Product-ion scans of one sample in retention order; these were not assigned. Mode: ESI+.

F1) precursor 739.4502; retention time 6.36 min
(176.992,6%)
(198.974,100%)
(216.985,6%)
(287.196,4%)
(423.188,11%)
(475.243,4%)
(739.450,73%)

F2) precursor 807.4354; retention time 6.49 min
(198.974,98%)
(255.041,5%)
(295.071,4%)
(423.188,5%)
(739.450,100%)

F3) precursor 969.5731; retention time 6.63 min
(645.348,20%)
(659.361,12%)
(901.587,100%)

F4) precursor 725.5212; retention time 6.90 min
(85.028,12%)
(148.833,4%)
(198.973,25%)
(212.905,3%)
(412.665,3%)
(483.295,22%)
(725.524,100%)

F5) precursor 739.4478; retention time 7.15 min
(176.992,6%)
(198.974,100%)
(216.985,6%)
(423.189,10%)
(475.241,5%)
(739.448,70%)

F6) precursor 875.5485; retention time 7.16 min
(104.992,12%)
(198.974,100%)
(259.079,32%)
(281.061,12%)
(287.195,22%)
(299.070,21%)
(315.226,21%)
(423.189,4%)
(483.291,13%)
(511.324,33%)
(523.281,5%)
(533.302,4%)
(551.314,5%)
(739.451,83%)
(775.525,14%)
(875.548,63%)

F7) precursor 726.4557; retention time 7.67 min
(198.974,16%)
(685.436,100%)

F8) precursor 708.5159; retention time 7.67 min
(124.937,17%)
(167.980,9%)
(327.079,11%)
(383.141,30%)
(401.208,6%)
(423.189,33%)
(439.203,55%)
(495.266,100%)
(551.329,61%)
(607.391,67%)
(663.454,54%)

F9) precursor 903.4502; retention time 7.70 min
(198.974,100%)
(216.985,6%)
(362.934,5%)
(423.187,6%)
(767.481,90%)

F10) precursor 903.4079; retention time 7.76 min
(250.880,12%)
(268.891,64%)
(299.257,38%)
(300.261,8%)
(305.899,6%)
(306.906,80%)
(324.917,25%)
(347.934,7%)
(362.933,100%)
(403.960,9%)
(587.147,56%)

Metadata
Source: Bacillus subtilis
Acquired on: Q-Exactive
Genotype: wild type
Data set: SystemWide MS course MZmine-GNPS tutorial Test Data
